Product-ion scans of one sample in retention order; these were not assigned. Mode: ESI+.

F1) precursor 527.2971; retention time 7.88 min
<mz_array>527.2987 303.1556 247.1276 230.0922 281.0824 369.2147 483.6688 304.1594 297.2001 522.1857</mz_array>
<intensity_array>100.00 14.39 12.26 8.25 7.31 6.96 6.84 6.37 5.31 5.31</intensity_array>

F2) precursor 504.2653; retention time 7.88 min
<mz_array>486.2532 486.7575 259.0980 487.3021 265.0816 333.2416 488.3244 501.3484 251.0701 117.0687</mz_array>
<intensity_array>100.00 52.49 49.73 44.17 24.72 21.67 20.84 18.88 18.05 16.66</intensity_array>

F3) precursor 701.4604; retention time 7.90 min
<mz_array>701.4584 351.2126 371.1136 699.4420 407.2433 657.2150 389.1208 441.2749 539.1912 573.5024</mz_array>
<intensity_array>100.00 23.74 17.33 16.46 16.16 13.99 12.41 11.53 11.04 10.15</intensity_array>

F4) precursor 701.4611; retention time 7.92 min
<mz_array>701.4614 699.4419 658.2270 337.2690 657.2246 351.2152 407.2469 698.4336 557.2149 483.1632</mz_array>
<intensity_array>100.00 16.54 10.82 8.48 8.25 8.01 8.01 6.91 6.26 5.90</intensity_array>

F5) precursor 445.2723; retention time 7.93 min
<mz_array>183.0420 155.0112 98.9862 443.2948 184.0437 442.1721 260.1268 93.0735 181.0991 443.2318</mz_array>
<intensity_array>100.00 45.73 30.81 10.97 6.54 5.87 5.10 4.91 4.52 4.52</intensity_array>

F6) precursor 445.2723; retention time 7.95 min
<mz_array>183.0407 155.0099 443.2981 98.9856 184.0459 95.0884 245.2257 261.2341 433.1703 276.1354</mz_array>
<intensity_array>100.00 42.07 15.15 10.15 8.36 4.76 4.45 4.37 4.14 3.75</intensity_array>

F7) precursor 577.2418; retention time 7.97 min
<mz_array>577.2400 537.2487 538.2523 349.1411 271.0596 547.1929 507.2110 319.2235 423.1046 413.1216</mz_array>
<intensity_array>100.00 25.56 17.22 10.93 6.38 5.52 5.20 4.54 3.72 3.15</intensity_array>

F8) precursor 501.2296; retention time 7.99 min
<mz_array>501.2335 200.9823 473.1986 319.1967 136.9327 337.2052 118.9196 182.9712 259.0971 320.1989</mz_array>
<intensity_array>100.00 48.61 38.99 30.81 30.20 28.81 18.60 18.20 18.01 16.00</intensity_array>

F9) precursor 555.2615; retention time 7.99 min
<mz_array>552.3589 553.2963 165.0582 553.3645 153.1291 369.1536 135.1181 241.0713 151.0733 466.2445</mz_array>
<intensity_array>100.00 56.84 38.67 30.22 23.02 14.21 13.67 11.69 11.15 10.07</intensity_array>

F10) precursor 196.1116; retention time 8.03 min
<mz_array>131.0010 149.0126 161.0372 121.0997 196.1122 170.0404 107.0846 182.0495 167.0249 81.0696</mz_array>
<intensity_array>100.00 75.05 44.31 34.28 29.00 28.74 20.32 20.19 18.02 13.95</intensity_array>

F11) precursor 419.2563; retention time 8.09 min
<mz_array>183.0426 155.0116 98.9847 237.2191 389.0832 95.0841 229.0836 156.0137</mz_array>
<intensity_array>100.00 40.99 11.46 6.45 3.82 3.47 3.44 3.01</intensity_array>

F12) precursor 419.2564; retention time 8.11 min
<mz_array>183.0422 155.0102 237.2275 338.0804 98.9849 81.0683 326.2134 242.0474 135.1181 405.3112</mz_array>
<intensity_array>100.00 56.01 12.93 12.45 9.85 6.54 5.91 5.75 5.12 3.86</intensity_array>

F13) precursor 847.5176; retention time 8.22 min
<mz_array>847.5169 519.2942 844.5023 520.2949 335.2574 843.4803 569.2947 845.5003 845.0050 351.2156</mz_array>
<intensity_array>100.00 12.15 5.17 4.37 4.35 4.30 3.37 3.29 3.10 1.88</intensity_array>

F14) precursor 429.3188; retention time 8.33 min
<mz_array>429.3195 367.1851 349.1725 270.1052 368.1803 145.1026 305.2428 291.1299 80.0662 261.0973</mz_array>
<intensity_array>100.00 3.45 2.65 2.54 2.37 2.14 2.05 1.99 1.85 1.82</intensity_array>

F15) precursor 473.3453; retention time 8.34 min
<mz_array>473.3460 123.0392 147.1146 337.1568 471.2974 153.1251 215.0602 296.1006 207.1426 389.1910</mz_array>
<intensity_array>100.00 9.44 5.58 5.38 5.18 4.97 4.97 4.87 4.67 4.67</intensity_array>

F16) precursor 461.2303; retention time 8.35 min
<mz_array>461.2298 322.1167 331.1235 299.1185 263.0971 459.2544 281.1076 337.2766 183.0411 335.2616</mz_array>
<intensity_array>100.00 50.63 35.86 25.61 24.58 22.23 21.20 20.90 14.55 13.22</intensity_array>

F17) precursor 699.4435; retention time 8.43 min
<mz_array>699.4442 573.4973 333.2048 697.4460 389.2267 571.4678 441.1217 471.8241 454.2665 349.1999</mz_array>
<intensity_array>100.00 16.89 12.07 11.54 8.81 7.14 7.03 6.09 5.77 5.56</intensity_array>

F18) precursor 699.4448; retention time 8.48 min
<mz_array>699.4429 349.1959 517.3888 389.2334 696.4194 405.2277 697.4294 313.2754 573.5024 333.2080</mz_array>
<intensity_array>100.00 16.71 12.17 10.17 9.79 9.41 8.54 7.95 6.33 6.06</intensity_array>

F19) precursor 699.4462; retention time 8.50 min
<mz_array>699.4460 517.3976 349.1966 697.4248 591.2651 133.1012 405.2265 389.2283 239.1636 350.1972</mz_array>
<intensity_array>100.00 17.26 11.75 8.75 8.03 7.89 7.53 7.09 5.16 5.11</intensity_array>

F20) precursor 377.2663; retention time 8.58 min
<mz_array>377.2666 313.1357 374.7617 271.0857 80.9422 177.1373 187.0742 211.0726 375.2520 354.0499</mz_array>
<intensity_array>100.00 8.88 7.82 5.71 4.86 4.86 4.86 4.86 4.54 4.44</intensity_array>

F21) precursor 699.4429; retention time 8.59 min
<mz_array>699.4402 517.3892 697.4307 333.2007 573.4871 377.2680 335.2594 345.2359 574.4969 518.3908</mz_array>
<intensity_array>100.00 25.32 20.95 14.28 14.00 9.80 8.35 7.90 7.84 7.00</intensity_array>

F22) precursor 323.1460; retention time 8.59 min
<mz_array>323.1448 281.0808 299.0855 241.0550 183.0787 239.0676 271.0969 297.1119 255.0647 213.0523</mz_array>
<intensity_array>100.00 54.35 9.00 7.87 7.09 6.75 5.29 5.18 4.95 4.72</intensity_array>

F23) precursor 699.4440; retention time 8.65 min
<mz_array>699.4456 333.2050 697.4261 389.2336 313.2729 696.4235 601.3698 421.2776 259.0992 573.4891</mz_array>
<intensity_array>100.00 16.56 13.60 8.69 6.83 5.90 4.59 4.21 3.95 3.95</intensity_array>

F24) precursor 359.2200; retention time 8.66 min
<mz_array>359.2213 341.2129 123.0380 342.2242 357.2566 350.2000 139.0761 336.2064 133.0236 163.0751</mz_array>
<intensity_array>100.00 21.15 6.09 5.26 5.26 4.44 4.13 3.92 3.82 3.82</intensity_array>

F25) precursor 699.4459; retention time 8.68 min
<mz_array>699.4481 697.4276 696.4135 333.2064 608.2663 591.2688 313.2752 574.4907 573.4976 535.2408</mz_array>
<intensity_array>100.00 31.81 26.54 15.38 13.84 10.77 10.71 8.07 6.81 6.21</intensity_array>

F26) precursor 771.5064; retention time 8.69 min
<mz_array>609.4543 771.5049 610.4585 607.2568 611.4629 591.4420 95.0865 145.1004 183.1170 753.4935</mz_array>
<intensity_array>100.00 55.71 46.36 10.42 7.69 6.31 4.09 3.96 3.82 3.80</intensity_array>

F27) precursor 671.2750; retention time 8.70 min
<mz_array>597.2358 671.2711 632.1708 598.2304 669.2942 467.1703 441.1877 631.1700 469.1906 569.2415</mz_array>
<intensity_array>100.00 79.05 38.94 32.47 30.13 27.05 24.12 24.00 20.12 19.53</intensity_array>

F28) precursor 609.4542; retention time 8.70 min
<mz_array>607.2563 609.4578 349.1398 547.2316 447.2162 446.2032 350.1483 479.2511 445.2057 549.2496</mz_array>
<intensity_array>100.00 64.70 19.29 18.40 17.36 15.43 14.83 13.79 13.06 12.46</intensity_array>

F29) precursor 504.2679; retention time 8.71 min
<mz_array>455.2262 504.2632 365.1564 265.0783 349.1719 501.2829 367.1807 287.1173 235.0938 331.1573</mz_array>
<intensity_array>100.00 69.53 58.98 41.02 40.62 37.11 33.98 33.59 33.20 27.73</intensity_array>

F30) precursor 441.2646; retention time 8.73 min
<mz_array>183.0420 441.2635 313.2735 314.2776 421.2727 201.0528 155.0098 337.2048 439.2444 273.0738</mz_array>
<intensity_array>100.00 86.13 85.21 18.21 15.64 14.92 12.43 11.47 11.35 9.68</intensity_array>

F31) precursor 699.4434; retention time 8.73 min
<mz_array>699.4451 697.4274 377.2654 389.2313 333.2032 696.4092 390.2318 441.2671 573.4864 608.2574</mz_array>
<intensity_array>100.00 30.79 17.40 15.67 15.38 8.46 6.79 6.05 5.83 4.68</intensity_array>

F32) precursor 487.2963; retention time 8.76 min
<mz_array>431.2361 487.2937 375.1753 319.1068 263.0448 432.2378 376.1796 259.0998 374.2633 320.1069</mz_array>
<intensity_array>100.00 92.24 85.01 63.96 44.46 31.23 18.70 14.44 8.99 8.51</intensity_array>

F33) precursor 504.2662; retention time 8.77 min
<mz_array>504.2646 455.2331 455.7314 365.6555 365.1542 317.1809 501.3544 349.1682 463.2263 335.1892</mz_array>
<intensity_array>100.00 61.52 55.32 29.83 28.56 19.67 17.11 16.13 15.27 14.15</intensity_array>

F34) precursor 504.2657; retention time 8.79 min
<mz_array>455.2315 504.2612 365.1482 281.0726 463.2260 273.1010 259.0958 365.6588 363.1374 251.0929</mz_array>
<intensity_array>100.00 97.80 52.54 52.20 48.90 40.58 39.50 39.14 35.50 32.62</intensity_array>

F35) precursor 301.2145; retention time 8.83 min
<mz_array>301.2155 175.0380 167.1044 147.0459 81.0330 96.0939 196.1079 226.1253 231.0984 158.9929</mz_array>
<intensity_array>100.00 39.01 21.06 20.43 14.25 13.62 12.07 11.46 11.15 10.22</intensity_array>

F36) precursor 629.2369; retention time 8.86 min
<mz_array>553.2195 554.2255 629.2307 607.2452 598.2144 403.1910 597.2131 525.2552 503.7604 260.2011</mz_array>
<intensity_array>100.00 59.77 51.42 21.97 19.56 16.48 13.62 13.18 12.52 12.30</intensity_array>

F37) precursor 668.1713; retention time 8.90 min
<mz_array>608.1469 668.1677 610.1470 609.1530 480.1365 611.1528 506.1143 449.0795 507.1259 508.1248</mz_array>
<intensity_array>100.00 47.02 37.55 35.11 26.17 26.07 15.88 12.63 12.01 11.91</intensity_array>

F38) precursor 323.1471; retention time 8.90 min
<mz_array>323.1479 281.0790 297.1185 239.0742 241.0479 213.0537 227.0709 225.0642 257.1878 279.1099</mz_array>
<intensity_array>100.00 23.95 12.13 9.20 9.00 8.79 5.33 5.02 5.02 4.39</intensity_array>

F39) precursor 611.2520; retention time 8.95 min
<mz_array>611.2529 569.2399 570.2440 510.2258 608.2555 494.2306 609.2755 567.2657 571.2466 451.2088</mz_array>
<intensity_array>100.00 55.96 23.61 13.32 11.33 10.03 8.34 8.19 7.57 6.32</intensity_array>

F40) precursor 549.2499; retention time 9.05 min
<mz_array>549.2490 433.2007 522.2612 521.2502 405.2071 493.2534 461.1971 420.2280 421.2353 447.2166</mz_array>
<intensity_array>100.00 16.94 14.93 14.33 13.89 9.81 9.64 9.05 6.32 6.32</intensity_array>

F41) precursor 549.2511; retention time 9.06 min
<mz_array>549.2504 521.2551 433.2026 391.1919 522.2662 421.2343 419.2164 493.2619 461.1988 503.2421</mz_array>
<intensity_array>100.00 26.32 12.55 9.52 8.97 8.67 7.95 7.82 7.64 7.28</intensity_array>

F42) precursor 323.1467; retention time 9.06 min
<mz_array>323.1462 281.0757 243.1239 241.0473 297.1165 321.1557 239.0742 213.0516 259.0958 290.0782</mz_array>
<intensity_array>100.00 61.08 19.85 18.90 17.37 17.37 14.50 13.55 10.69 10.30</intensity_array>

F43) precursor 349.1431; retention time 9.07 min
<mz_array>349.1437 213.0499 155.1095 235.1067 266.1238 345.6744 112.0255 221.0854 200.0396 159.0312</mz_array>
<intensity_array>100.00 11.96 8.97 8.97 8.97 8.97 8.54 8.33 8.12 7.48</intensity_array>

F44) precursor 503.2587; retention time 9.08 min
<mz_array>503.2581 347.1598 277.2158 364.1497 364.6522 259.1132 189.0551 501.3570 97.0291 237.0773</mz_array>
<intensity_array>100.00 30.59 17.54 15.49 11.91 11.78 11.52 10.24 9.73 9.47</intensity_array>

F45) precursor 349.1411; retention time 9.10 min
<mz_array>349.1441 330.1490 264.0724 145.0703 243.1243 87.0423 287.1297 303.1290 327.0227 137.0982</mz_array>
<intensity_array>100.00 10.47 8.91 8.69 8.47 8.02 7.13 7.13 7.13 6.90</intensity_array>

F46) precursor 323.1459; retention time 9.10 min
<mz_array>323.1452 281.0856 241.0482 137.0636 138.9995 245.1154 193.0728 157.0138 91.0540 227.0697</mz_array>
<intensity_array>100.00 12.05 9.56 8.98 8.98 8.22 7.84 7.65 7.26 7.26</intensity_array>

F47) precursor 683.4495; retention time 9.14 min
<mz_array>683.4542 681.4288 680.4191 333.2027 331.1917 554.5134 507.3985 503.4094 371.2237 313.2711</mz_array>
<intensity_array>100.00 25.54 24.85 16.47 13.90 12.92 12.03 9.17 8.48 7.50</intensity_array>

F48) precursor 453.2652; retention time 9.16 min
<mz_array>453.2674 450.7369 285.0751 322.1178 183.0408 451.2357 435.2906 327.2885 284.0634 299.1170</mz_array>
<intensity_array>100.00 14.62 13.31 11.39 11.03 9.23 8.15 7.92 7.56 7.31</intensity_array>

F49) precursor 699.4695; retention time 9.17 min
<mz_array>697.4308 281.1740 519.4056 313.2760 573.4915 333.2056 520.4218 331.1895 387.2209 574.5006</mz_array>
<intensity_array>100.00 34.03 18.24 11.02 9.96 8.06 6.86 6.55 6.42 5.62</intensity_array>

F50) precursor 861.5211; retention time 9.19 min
<mz_array>281.1744 519.4030 313.2749 520.4094 537.4179 282.1786 189.1263 207.1372 147.1155 538.4180</mz_array>
<intensity_array>100.00 93.65 45.00 35.96 30.00 20.86 13.88 13.15 10.56 9.82</intensity_array>

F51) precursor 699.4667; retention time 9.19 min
<mz_array>697.4300 519.4074 281.1725 573.4925 520.4127 574.4923 313.2757 331.1864 387.2123 389.2220</mz_array>
<intensity_array>100.00 16.32 15.71 13.82 11.66 8.71 7.39 7.17 6.42 5.72</intensity_array>

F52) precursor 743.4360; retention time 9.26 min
<mz_array>743.4357 519.2956 465.2118 520.2956 466.2161 740.9214 740.4277 335.2599 281.1086 281.1707</mz_array>
<intensity_array>100.00 10.53 10.17 2.61 2.27 2.10 2.03 1.89 1.16 0.93</intensity_array>

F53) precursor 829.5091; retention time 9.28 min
<mz_array>829.5070 827.4954 519.2911 551.2807 333.2040 243.0826 549.2581 520.2979 251.0472 552.2958</mz_array>
<intensity_array>100.00 19.23 12.92 5.15 4.80 2.31 1.77 1.58 1.43 1.39</intensity_array>

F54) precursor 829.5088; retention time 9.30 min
<mz_array>829.5081 551.2823 827.4852 519.2994 333.2069 552.2925 520.3003 826.4750 825.4973 335.2585</mz_array>
<intensity_array>100.00 12.48 8.76 8.25 5.19 5.03 4.62 2.95 2.77 2.19</intensity_array>

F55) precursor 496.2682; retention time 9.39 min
<mz_array>487.2633 487.7659 488.2669 348.1516 317.1789 333.1740 335.1851 315.1636 488.7721 318.1863</mz_array>
<intensity_array>100.00 63.82 18.86 15.56 14.11 12.55 12.07 11.98 11.39 6.35</intensity_array>

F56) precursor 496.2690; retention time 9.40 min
<mz_array>487.2631 487.7642 317.1795 488.2735 265.0836 335.1917 267.1027 333.1718 348.1551 266.0905</mz_array>
<intensity_array>100.00 60.35 38.70 36.30 25.81 25.81 25.00 21.94 17.82 17.42</intensity_array>

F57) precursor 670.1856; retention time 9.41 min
<mz_array>652.1730 592.1585 653.1764 636.3136 547.1671 594.1637 549.1231 668.1717 654.1796 621.2718</mz_array>
<intensity_array>100.00 54.00 46.44 25.63 22.27 22.06 20.80 20.17 19.96 19.32</intensity_array>

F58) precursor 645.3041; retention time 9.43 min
<mz_array>645.3008 542.1400 591.2704 559.1406 490.2230 398.0946 475.2031 626.4597 643.4517 337.1995</mz_array>
<intensity_array>100.00 36.21 19.91 14.40 13.55 13.46 10.61 10.52 8.53 7.87</intensity_array>

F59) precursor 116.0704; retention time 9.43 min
<mz_array>116.0707 76.9319</mz_array>
<intensity_array>100.00 4.43</intensity_array>

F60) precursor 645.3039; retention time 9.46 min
<mz_array>645.3038 542.1325 559.1432 119.0830 626.4525 543.1527 607.4406 423.2428 135.1178 398.0992</mz_array>
<intensity_array>100.00 22.78 21.72 17.09 12.59 12.32 11.92 11.79 11.52 11.52</intensity_array>

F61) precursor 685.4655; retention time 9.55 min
<mz_array>685.4650 683.4510 682.4350 351.2129 682.5004 683.5062 645.2922 407.2450 333.2036 352.2169</mz_array>
<intensity_array>100.00 45.83 23.83 17.86 12.13 10.35 6.31 5.70 5.27 4.04</intensity_array>

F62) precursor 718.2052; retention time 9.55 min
<mz_array>718.2063 644.1660 470.1148 645.1773 672.1558 646.1652 597.4888 483.1245 484.1319 558.1697</mz_array>
<intensity_array>100.00 63.23 46.63 42.48 40.41 32.79 31.37 28.30 23.66 21.74</intensity_array>

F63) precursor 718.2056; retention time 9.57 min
<mz_array>718.2084 644.1727 646.1697 672.1615 484.1282 485.1389 470.1186 486.1338 483.1261 597.4861</mz_array>
<intensity_array>100.00 63.18 41.46 33.86 32.06 28.32 27.10 22.45 21.64 21.03</intensity_array>

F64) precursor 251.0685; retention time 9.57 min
<mz_array>251.0700 84.0905 85.0262 211.1018 191.0628 120.0447 191.1387 195.0578</mz_array>
<intensity_array>100.00 11.33 8.44 8.44 7.95 7.23 7.23 5.78</intensity_array>

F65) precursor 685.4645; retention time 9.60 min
<mz_array>685.4650 599.1703 682.4434 601.1738 683.4462 600.1757 645.3043 555.1819 453.1129 351.2161</mz_array>
<intensity_array>100.00 40.01 20.24 19.37 19.08 17.44 15.36 14.98 12.59 10.53</intensity_array>

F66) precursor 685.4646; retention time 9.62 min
<mz_array>685.4654 599.1701 682.4339 683.4436 601.1715 682.5040 555.1828 351.2119 600.1720 642.1904</mz_array>
<intensity_array>100.00 38.43 29.52 19.03 12.82 12.29 11.46 10.94 10.33 10.09</intensity_array>

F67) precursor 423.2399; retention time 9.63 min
<mz_array>423.2425 367.1804 382.1992 349.1717 285.0977 335.1862 284.1255 317.1822 267.0905 374.2006</mz_array>
<intensity_array>100.00 76.37 56.93 56.01 40.04 38.43 30.10 29.86 25.93 24.30</intensity_array>

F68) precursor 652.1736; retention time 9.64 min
<mz_array>652.1779 592.1527 594.1440 549.1302 505.1363 546.1443 593.1622 493.1268 595.1472 476.0881</mz_array>
<intensity_array>100.00 68.75 43.14 24.27 23.82 23.60 20.90 19.32 16.41 14.38</intensity_array>

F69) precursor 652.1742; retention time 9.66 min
<mz_array>592.1512 652.1754 522.1376 520.1220 491.1242 594.1519 549.1483 269.1072 546.1436 593.1640</mz_array>
<intensity_array>100.00 70.61 41.55 40.62 33.13 33.13 32.81 26.88 25.32 24.06</intensity_array>

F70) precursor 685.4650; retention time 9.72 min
<mz_array>685.4647 683.4482 682.4357 407.2410 389.2393 682.4987 645.3067 646.3088 681.4406 333.2140</mz_array>
<intensity_array>100.00 47.56 32.64 7.03 5.46 5.36 5.32 5.05 4.96 3.97</intensity_array>

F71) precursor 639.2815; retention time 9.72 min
<mz_array>639.2833 637.3000 623.4306 636.2852 133.0978 451.2163 473.1830 323.1446 297.1054 452.2217</mz_array>
<intensity_array>100.00 36.87 29.13 25.51 20.36 20.36 20.10 18.55 18.30 16.49</intensity_array>

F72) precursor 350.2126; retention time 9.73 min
<mz_array>350.2169 123.0891 331.1518 203.1762 203.1017 291.2446 313.0565 335.3013 273.1564 216.0879</mz_array>
<intensity_array>100.00 19.95 11.15 10.56 10.27 9.97 9.97 9.09 8.21 7.92</intensity_array>

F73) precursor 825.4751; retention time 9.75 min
<mz_array>825.4773 519.2943 551.2827 547.2501 520.2939 731.4257 552.2877 329.1721 521.3047 717.4250</mz_array>
<intensity_array>100.00 28.05 9.20 6.40 5.26 3.94 3.73 3.65 3.01 2.57</intensity_array>

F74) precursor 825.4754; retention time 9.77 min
<mz_array>825.4725 519.2898 551.2795 547.2542 520.2903 552.2841 823.5270 335.2615 731.4319 329.1693</mz_array>
<intensity_array>100.00 36.60 25.22 14.12 11.58 7.09 5.84 5.12 4.81 4.72</intensity_array>

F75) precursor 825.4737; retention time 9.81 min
<mz_array>825.4788 519.2863 547.2507 551.2775 549.2648 253.1569 521.3055 561.2189 333.1614 520.3091</mz_array>
<intensity_array>100.00 35.89 27.10 19.47 15.08 14.12 13.17 12.78 10.88 10.88</intensity_array>

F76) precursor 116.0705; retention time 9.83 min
<mz_array>116.0695 92.9442</mz_array>
<intensity_array>100.00 3.39</intensity_array>

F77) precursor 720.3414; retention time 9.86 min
<mz_array>661.3265 720.3392 662.3340 597.4880 560.2667 598.4919 545.2479 517.2513 559.2670 660.3206</mz_array>
<intensity_array>100.00 97.31 52.20 29.98 20.84 17.35 16.66 15.55 14.87 12.31</intensity_array>

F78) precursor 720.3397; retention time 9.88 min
<mz_array>720.3402 661.3265 662.3272 597.4890 560.2632 517.2429 646.3054 545.2405 546.2470 598.4957</mz_array>
<intensity_array>100.00 93.21 34.50 31.52 21.48 16.69 15.62 13.29 11.16 10.41</intensity_array>

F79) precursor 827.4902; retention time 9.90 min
<mz_array>827.4896 519.2892 549.2654 825.4882 550.2657 331.1859 520.2944 227.1260 332.1938 313.2749</mz_array>
<intensity_array>100.00 7.18 5.38 2.08 2.05 2.01 1.72 1.57 1.42 1.36</intensity_array>

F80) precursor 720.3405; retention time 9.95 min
<mz_array>720.3387 661.3259 662.3327 597.4916 560.2672 646.3024 545.2413 663.3345 561.2717 633.3296</mz_array>
<intensity_array>100.00 76.76 34.62 20.61 18.93 16.96 16.31 14.44 8.14 8.03</intensity_array>

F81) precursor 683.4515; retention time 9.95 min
<mz_array>683.4475 681.4360 680.4210 349.1980 317.2092 333.2039 371.2165 389.2255 335.2206 681.3655</mz_array>
<intensity_array>100.00 54.79 21.01 14.47 8.91 7.18 7.12 6.30 5.55 4.92</intensity_array>

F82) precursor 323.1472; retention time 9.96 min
<mz_array>323.1487 281.0785 297.1075 321.1389 243.0672 295.0999 276.8728 244.0707 238.1390 240.9718</mz_array>
<intensity_array>100.00 31.18 16.35 12.55 11.60 10.08 9.50 8.37 7.42 7.42</intensity_array>

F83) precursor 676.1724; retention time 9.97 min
<mz_array>676.1704 600.1528 644.1474 602.1573 601.1609 646.1416 603.1526 494.1551 673.1498 315.1902</mz_array>
<intensity_array>100.00 47.49 30.03 27.37 21.36 19.13 14.69 12.24 12.12 10.68</intensity_array>

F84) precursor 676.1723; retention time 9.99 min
<mz_array>600.1586 676.1737 601.1574 602.1578 644.1486 646.1462 603.1572 585.1326 494.1547 616.1490</mz_array>
<intensity_array>100.00 90.48 42.85 34.47 26.83 16.97 15.80 10.71 10.50 9.86</intensity_array>

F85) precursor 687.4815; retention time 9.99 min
<mz_array>687.4805 684.4544 685.4672 335.2238 391.2424 683.4496 523.3981 392.2466 349.1981 335.2636</mz_array>
<intensity_array>100.00 42.94 29.03 15.66 12.03 10.98 8.81 7.06 5.66 4.90</intensity_array>

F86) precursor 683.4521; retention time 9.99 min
<mz_array>683.4471 681.4368 317.2129 668.1847 681.3696 349.1943 335.2217 373.2317 666.1814 389.2301</mz_array>
<intensity_array>100.00 23.17 16.28 9.92 9.47 7.61 6.88 6.88 6.75 6.42</intensity_array>

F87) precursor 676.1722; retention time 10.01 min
<mz_array>676.1686 600.1578 601.1588 644.1446 602.1566 645.1515 571.1150 646.1493 618.1458 603.1605</mz_array>
<intensity_array>100.00 97.22 35.03 33.76 33.33 12.10 10.58 10.24 8.63 8.29</intensity_array>

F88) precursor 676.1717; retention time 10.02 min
<mz_array>676.1732 600.1553 601.1556 602.1528 646.1403 644.1569 603.1566 674.1693 673.1718 594.1649</mz_array>
<intensity_array>100.00 58.20 34.96 30.00 22.90 17.16 13.73 12.21 7.66 7.18</intensity_array>

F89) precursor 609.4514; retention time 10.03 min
<mz_array>607.2897 609.4489 533.2532 447.2183 535.2706 145.1016 461.2305 433.2345 534.2586 448.2218</mz_array>
<intensity_array>100.00 65.14 18.80 9.23 8.97 7.04 5.68 5.59 5.30 5.18</intensity_array>

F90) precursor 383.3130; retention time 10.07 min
<mz_array>383.3130 313.1440 381.2986 271.0961 257.0787 381.2104 229.0826 381.1841 179.0616 203.1374</mz_array>
<intensity_array>100.00 14.72 7.53 6.22 5.17 5.12 3.42 3.02 2.98 2.41</intensity_array>

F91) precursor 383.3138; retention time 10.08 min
<mz_array>383.3128 381.2934 313.1400 79.0530 257.0789 314.1432 315.1532 223.0940 215.0332 192.1089</mz_array>
<intensity_array>100.00 29.49 26.61 10.42 9.53 7.43 7.21 6.76 6.32 6.10</intensity_array>

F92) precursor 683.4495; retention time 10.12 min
<mz_array>683.4503 681.4305 681.2957 351.2155 405.2188 313.1775 331.1884 663.2828 517.2243 607.2787</mz_array>
<intensity_array>100.00 79.30 42.92 13.33 13.02 12.71 11.17 10.94 9.63 9.63</intensity_array>

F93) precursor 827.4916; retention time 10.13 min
<mz_array>827.4917 519.2878 549.2704 520.2922 331.1870 825.4833 313.2771 521.2930 95.0838 550.2556</mz_array>
<intensity_array>100.00 6.76 4.91 3.30 3.03 1.26 1.07 0.93 0.88 0.87</intensity_array>

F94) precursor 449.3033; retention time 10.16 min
<mz_array>183.0410 155.0116 330.1745 80.0554 152.8740 191.0648 151.0786 323.8112 191.0433 317.0982</mz_array>
<intensity_array>100.00 32.08 12.92 10.25 9.36 9.13 8.69 8.02 7.79 7.57</intensity_array>

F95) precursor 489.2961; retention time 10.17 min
<mz_array>489.2977 259.0977 487.3842 341.3048 148.9964 486.7648 83.0853 226.0642 264.1324 265.0824</mz_array>
<intensity_array>100.00 9.27 8.35 7.51 5.09 4.26 4.17 3.92 3.84 3.76</intensity_array>

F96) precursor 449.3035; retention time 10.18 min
<mz_array>183.0427 155.0117 447.3416 98.9833 188.1029 184.0456 207.0534 449.3046 223.1242 81.0702</mz_array>
<intensity_array>100.00 53.71 23.73 18.87 9.14 8.95 8.95 8.95 8.75 8.56</intensity_array>

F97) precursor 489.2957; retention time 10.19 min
<mz_array>489.2923 148.9974 341.3060 259.0984 265.0807 381.2963 229.0921 200.9528 273.0751 382.2924</mz_array>
<intensity_array>100.00 23.97 23.61 17.71 14.49 12.70 11.09 9.84 9.84 9.66</intensity_array>

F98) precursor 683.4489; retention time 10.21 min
<mz_array>683.4499 349.2022 681.4306 317.2074 335.2230 391.2479 350.2027 335.2596 381.2978 405.2236</mz_array>
<intensity_array>100.00 27.47 11.88 6.19 5.10 4.99 4.57 3.94 3.80 3.73</intensity_array>

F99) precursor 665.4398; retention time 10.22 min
<mz_array>665.4404 573.2485 315.1935 647.2873 574.2503 648.2872 371.2196 486.2014 373.2387 316.1976</mz_array>
<intensity_array>100.00 28.71 24.90 19.97 12.62 11.04 9.66 4.52 4.11 3.85</intensity_array>

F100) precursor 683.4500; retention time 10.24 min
<mz_array>683.4481 349.1995 681.4385 613.2473 405.2304 350.2028 335.2550 229.0867 295.1487 137.0627</mz_array>
<intensity_array>100.00 24.98 11.61 8.97 8.13 5.64 5.58 3.46 3.43 3.11</intensity_array>

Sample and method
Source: Citrus sinensis
Acquired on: maXis 4G
Preparation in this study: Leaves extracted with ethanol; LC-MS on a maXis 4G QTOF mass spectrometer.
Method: maXis 4G LC-MS
Material: leaf
Extract: ethanol
Title: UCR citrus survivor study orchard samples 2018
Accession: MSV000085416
